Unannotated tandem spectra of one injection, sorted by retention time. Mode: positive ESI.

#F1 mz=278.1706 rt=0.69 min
98.931 100
116.946 44
117.031 3
117.951 7
129.031 3
132.923 6
133.922 3
134.959 54
148.988 4
150.935 17
152.972 18
158.969 9
173.958 5
174.997 3
176.959 13
176.977 12
180.059 3
191.059 3
193.013 3
194.989 12
200.993 3
212.986 4
214.995 5
218.089 4
236.959 3

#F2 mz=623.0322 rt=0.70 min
289.926 4
331.941 7
351.947 5
353.944 4
393.960 17
413.968 10
415.963 11
455.980 15
457.977 5
475.988 17
477.984 31
540.003 80
541.006 11
558.015 30
559.017 4
623.032 100

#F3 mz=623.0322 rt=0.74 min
289.926 4
291.921 4
331.939 7
351.948 5
353.941 4
393.960 15
413.967 11
415.963 12
455.980 14
457.979 5
475.988 17
477.984 33
540.003 82
541.004 8
558.014 31
623.033 100

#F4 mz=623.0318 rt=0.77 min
287.929 4
289.927 5
291.921 5
331.939 10
351.947 8
353.944 5
393.960 22
395.957 4
413.968 11
415.964 12
455.980 17
457.975 6
475.988 19
477.984 35
540.003 97
541.008 11
558.013 37
559.014 6
623.032 100

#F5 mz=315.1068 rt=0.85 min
98.930 15
104.991 39
105.996 3
110.030 2
116.946 14
134.960 7
149.026 100
150.030 12
152.974 3
176.960 9
194.972 11
212.985 12
292.970 9

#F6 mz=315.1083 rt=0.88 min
98.931 15
104.991 30
105.994 4
116.946 8
134.958 10
149.025 100
150.028 15
152.970 4
176.960 5
190.993 2
194.973 12
196.972 2
212.985 9
235.095 2
274.955 4
292.967 6

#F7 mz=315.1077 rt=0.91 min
98.931 20
104.991 31
105.996 2
116.945 6
134.961 8
149.025 100
150.028 7
152.973 8
176.958 10
194.974 10
212.987 5
215.012 2
215.039 2
215.962 2
233.048 2
256.941 2
274.959 5
292.970 7

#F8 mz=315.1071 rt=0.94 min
98.931 29
101.904 2
104.990 40
105.994 5
116.947 16
134.960 10
148.977 3
149.025 100
150.029 11
152.974 10
176.962 9
194.973 18
212.989 12
233.046 3
235.090 2
292.970 9

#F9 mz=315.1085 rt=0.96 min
98.931 11
104.991 42
105.994 4
116.944 9
134.960 6
149.025 100
150.029 10
152.973 7
158.975 2
176.960 6
194.973 15
212.987 8
233.006 2
252.947 2
274.952 2
292.969 5

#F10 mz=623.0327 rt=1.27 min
331.940 8
351.948 6
393.961 14
413.967 12
415.964 13
455.981 14
457.976 5
475.989 17
477.983 31
478.984 4
540.003 80
541.005 8
558.014 28
623.031 100

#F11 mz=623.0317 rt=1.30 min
289.925 6
331.940 10
351.948 5
353.942 4
393.960 13
413.968 12
415.963 11
455.979 14
457.977 4
475.988 17
477.984 31
478.986 4
540.003 83
541.006 10
558.015 29
559.018 4
623.031 100

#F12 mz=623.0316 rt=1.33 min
289.924 4
331.939 8
351.948 6
353.942 4
393.960 11
413.968 11
415.964 9
455.980 13
457.976 5
475.987 16
477.983 29
540.002 79
541.005 8
558.013 29
623.032 100

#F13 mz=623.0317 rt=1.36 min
289.928 4
331.940 9
351.946 7
353.943 5
373.955 4
393.960 19
413.969 11
415.965 12
455.980 16
457.976 6
475.988 20
477.984 31
540.003 83
541.007 10
558.014 31
623.031 100

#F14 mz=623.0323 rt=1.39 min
289.925 4
331.940 7
351.948 6
393.960 14
413.968 9
415.963 10
455.981 14
457.977 5
475.988 14
477.982 30
540.004 76
541.007 10
558.014 26
623.032 100

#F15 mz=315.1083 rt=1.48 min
98.933 11
104.991 34
105.994 2
110.032 2
116.946 10
134.961 8
149.025 100
150.029 8
152.970 6
176.957 5
194.973 19
212.985 8
215.964 3
232.938 2
233.046 2
274.955 4
292.967 5

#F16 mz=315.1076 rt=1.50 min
98.932 27
104.991 32
105.993 7
116.946 15
134.960 8
149.025 100
150.032 6
152.975 7
176.960 8
194.972 24
195.971 2
212.986 10
215.960 3
256.949 3
274.958 2
292.970 7

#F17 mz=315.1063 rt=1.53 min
95.004 2
98.931 18
104.991 30
116.946 10
134.960 2
149.026 100
150.026 3
152.973 5
157.975 2
176.960 10
194.973 13
212.988 7
233.023 3
292.967 5

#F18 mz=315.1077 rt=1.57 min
98.932 16
104.991 33
105.994 3
116.946 13
134.961 6
149.026 100
150.031 7
152.974 8
176.959 11
194.969 15
212.984 7
215.960 4
219.094 2
292.969 11
293.981 2

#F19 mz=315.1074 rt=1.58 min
98.931 17
104.990 35
105.995 3
116.946 10
134.959 9
149.026 100
150.028 6
151.031 5
152.972 7
172.919 3
176.959 7
194.973 8
212.985 9
231.014 2
233.049 4
274.954 2
292.970 6

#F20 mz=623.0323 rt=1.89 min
289.926 6
331.939 7
351.949 7
393.961 16
413.968 11
415.965 11
455.980 15
457.976 4
475.987 16
477.985 32
478.981 4
540.003 85
541.006 9
558.015 29
623.032 100

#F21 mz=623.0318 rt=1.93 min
289.927 5
331.939 8
351.947 5
393.960 15
413.968 11
415.963 10
455.981 18
457.977 5
475.986 17
477.984 36
540.003 83
541.006 10
558.015 29
623.032 100

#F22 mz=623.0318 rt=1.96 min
289.925 4
331.940 8
351.948 5
393.960 15
413.968 11
415.963 10
455.981 15
457.978 4
475.987 17
477.984 28
540.003 78
541.005 9
558.014 32
623.032 100

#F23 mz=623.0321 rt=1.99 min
289.927 4
290.910 4
331.941 8
351.949 6
353.942 5
393.961 14
413.969 11
415.964 9
455.981 13
457.975 5
475.987 19
477.984 31
478.981 4
540.003 82
541.006 9
558.013 28
623.032 100

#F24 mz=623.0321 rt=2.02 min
289.925 5
331.940 7
351.947 7
353.944 5
393.960 17
413.969 13
415.964 14
455.982 14
457.976 5
475.988 20
477.985 32
478.981 4
540.003 84
541.005 10
558.014 31
623.031 100

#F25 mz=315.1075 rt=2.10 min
98.932 24
104.991 32
110.031 2
116.945 12
134.960 11
147.083 2
149.025 100
150.030 11
152.972 3
176.958 7
194.974 21
212.982 10
232.950 2
256.943 2
274.962 2
292.969 10

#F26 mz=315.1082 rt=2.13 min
98.930 16
104.990 37
105.994 6
116.946 13
134.960 11
149.026 100
150.029 11
152.974 8
176.961 11
194.974 15
196.977 2
197.948 3
212.986 5
274.960 4
292.969 6

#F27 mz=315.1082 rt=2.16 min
98.931 16
104.991 31
105.994 5
116.945 13
134.959 13
149.025 100
150.028 13
152.973 8
176.961 7
194.973 21
212.986 9
215.959 3
252.946 2
256.954 2
271.075 2
274.958 4
292.971 8

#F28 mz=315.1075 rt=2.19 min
98.931 15
104.991 54
105.994 4
110.028 4
116.945 11
134.960 9
137.933 2
149.026 100
150.028 8
150.934 3
152.972 7
172.919 3
176.960 11
194.972 21
195.975 4
197.947 4
212.986 11
233.049 3
256.947 2
274.955 2
292.971 9
306.920 2

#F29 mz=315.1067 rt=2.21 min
98.931 16
104.991 41
105.995 5
116.946 10
134.960 12
149.025 100
150.028 13
152.973 4
176.960 11
194.973 12
195.976 2
212.983 9
216.100 3
252.949 3
274.965 4
292.967 8

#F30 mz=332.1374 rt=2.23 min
98.932 6
104.990 21
105.994 4
116.945 9
149.026 100
150.028 12
150.936 3
176.961 2
194.972 6
210.945 4
212.986 2
215.960 3
247.058 3
290.930 3
292.965 7

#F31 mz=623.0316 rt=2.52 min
289.925 5
331.941 7
351.947 6
353.944 4
393.960 17
413.968 11
415.963 11
455.980 12
457.980 4
475.988 17
477.984 30
478.982 4
540.003 77
541.007 8
558.014 28
623.033 100

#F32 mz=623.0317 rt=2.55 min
289.926 4
331.938 8
351.949 6
353.944 5
393.961 15
395.954 4
413.968 13
415.964 13
455.982 14
457.976 5
475.989 19
477.984 29
540.003 86
541.007 10
558.015 31
623.031 100

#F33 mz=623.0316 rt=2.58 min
331.941 8
351.946 5
353.943 5
393.962 16
395.962 4
413.968 9
415.963 10
455.980 13
457.977 5
475.987 16
477.983 30
540.003 83
541.007 8
558.014 28
623.032 100

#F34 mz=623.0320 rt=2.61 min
289.925 5
331.940 7
351.948 5
393.960 16
413.968 12
415.964 11
455.981 16
457.979 4
475.988 19
477.983 31
540.002 83
541.006 10
558.014 29
559.016 4
623.032 100

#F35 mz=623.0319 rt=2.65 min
289.927 4
331.940 7
351.947 6
393.960 14
413.968 9
415.963 9
455.981 14
475.988 16
477.983 29
478.987 4
540.003 76
541.007 8
558.014 26
559.019 4
623.032 100

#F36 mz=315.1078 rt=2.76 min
84.031 3
98.932 10
104.990 34
110.029 7
116.947 5
119.922 2
134.960 15
149.026 100
150.029 6
152.974 5
155.086 3
176.958 5
194.974 17
195.977 2
196.975 2
212.987 5
214.996 3
215.964 3
235.096 3
292.972 2

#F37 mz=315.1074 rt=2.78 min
98.931 9
101.906 2
104.991 40
105.994 4
110.030 7
116.946 8
134.960 9
137.932 3
149.025 100
150.030 7
152.975 4
156.047 3
162.071 2
176.959 8
179.936 2
190.927 2
194.971 16
195.978 3
196.980 5
197.947 2
212.989 3
233.050 3
252.948 2
292.969 4

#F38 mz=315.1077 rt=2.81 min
98.931 14
104.990 32
105.994 4
110.028 3
116.945 11
129.066 3
134.958 8
149.025 100
150.030 6
152.973 4
155.080 3
156.043 4
160.973 2
176.960 8
178.995 2
194.974 15
196.985 2
197.948 4
212.984 8
214.995 3
215.959 5
235.097 3
252.950 4
274.957 4
292.968 8

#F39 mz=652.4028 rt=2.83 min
70.013 4
147.042 13
169.103 15
170.105 3
185.137 7
197.102 12
211.116 3
213.134 14
227.081 3
244.107 100
245.111 12
310.195 13
311.199 5
337.091 33
338.097 7
343.181 2
381.277 2
409.271 4
440.247 11
441.252 4

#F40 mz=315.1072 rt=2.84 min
98.931 8
101.908 4
104.990 42
105.994 3
110.030 6
116.946 8
134.960 7
149.025 100
150.028 8
152.973 4
156.044 3
176.961 7
176.991 3
194.974 19
212.984 9
214.998 3
233.046 3
292.968 6

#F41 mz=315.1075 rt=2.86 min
84.913 2
98.932 18
104.991 45
105.992 5
110.029 10
116.946 20
123.039 3
134.960 7
148.977 2
149.026 100
150.029 16
151.031 2
152.972 4
156.044 5
176.960 4
178.956 2
179.077 2
194.974 20
197.952 3
212.987 15
215.000 5
217.053 2
231.100 2
233.044 3
252.952 2
274.957 3
275.000 3
292.971 7

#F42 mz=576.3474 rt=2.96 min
70.014 5
110.030 46
111.033 8
116.029 19
117.032 4
138.031 8
155.046 4
156.047 4
178.104 17
179.106 4
183.121 48
184.126 7
206.103 6
211.119 48
212.122 8
223.131 100
224.132 11
229.131 13
230.131 3
251.129 66
252.133 9
326.194 32
327.195 3
336.899 3
337.095 10
439.283 3
461.284 13
576.350 20

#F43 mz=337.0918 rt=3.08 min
70.015 43
83.014 10
84.034 27
98.933 12
101.905 18
110.030 100
115.047 11
116.945 11
119.920 15
120.997 9
123.014 9
129.064 36
130.049 29
134.962 13
147.077 23
155.946 13
167.085 12
179.934 17
197.948 34
215.960 33
217.108 18
240.115 9
244.144 52
249.113 16
266.137 12
274.954 11
292.967 47
337.092 14

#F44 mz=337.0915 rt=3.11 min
70.013 51
83.997 13
84.034 24
93.000 10
96.037 9
98.930 12
101.906 12
110.030 100
119.919 11
120.042 21
129.064 35
130.050 20
134.961 11
137.936 11
147.080 33
178.970 9
179.934 17
185.063 10
196.989 10
197.948 56
215.961 35
233.053 10
244.147 34
249.111 14
266.141 11
274.957 10
292.967 37
337.094 46

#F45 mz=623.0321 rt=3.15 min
287.931 4
289.927 4
291.922 4
331.940 9
351.948 7
393.960 17
395.957 4
413.967 13
415.963 12
455.980 15
457.977 6
475.987 18
477.982 33
478.980 4
540.003 79
541.003 9
558.014 29
623.032 100

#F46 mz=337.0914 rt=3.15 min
70.014 27
83.014 9
84.033 33
98.931 8
101.906 18
102.010 8
110.029 100
116.946 19
120.040 12
129.065 19
130.049 10
134.958 13
147.079 21
152.972 10
155.949 8
179.934 9
197.948 27
215.961 42
217.107 9
221.112 7
231.100 8
244.145 37
248.127 8
252.952 11
274.962 16
292.967 29
293.971 8
337.090 33

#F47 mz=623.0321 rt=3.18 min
289.926 6
331.940 10
351.948 7
353.943 4
393.960 19
395.956 4
413.968 12
415.963 10
455.982 17
457.976 6
475.988 20
477.983 31
478.982 4
540.003 83
541.005 9
558.013 30
623.031 100

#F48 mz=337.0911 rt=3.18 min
70.014 16
83.997 6
84.032 25
98.930 10
101.907 12
110.030 100
111.034 11
116.946 7
119.919 8
120.040 19
121.043 6
125.038 6
129.064 20
130.048 28
137.933 8
139.089 7
147.078 22
152.974 8
155.057 13
179.935 11
197.947 18
215.961 41
217.109 9
231.100 9
244.145 33
274.956 9
292.970 21
337.091 44

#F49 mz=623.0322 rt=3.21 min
289.925 4
291.920 4
331.939 7
333.937 4
351.947 4
353.944 4
393.960 16
413.968 11
415.964 12
455.980 17
457.978 5
475.987 17
477.983 31
540.003 76
541.005 9
558.015 28
623.031 100

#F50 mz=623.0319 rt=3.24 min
289.927 4
331.940 8
351.948 6
353.945 4
393.961 16
413.967 12
415.965 11
455.981 13
457.976 5
475.989 18
477.984 33
540.003 81
541.007 9
558.015 32
623.032 100

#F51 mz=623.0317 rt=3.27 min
289.926 4
331.942 9
351.947 6
353.942 4
393.962 14
413.969 9
415.963 11
455.981 16
457.976 5
475.987 17
477.985 31
540.003 84
541.005 9
558.014 28
623.032 100

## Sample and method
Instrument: impact HD
Run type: blank
Dataset: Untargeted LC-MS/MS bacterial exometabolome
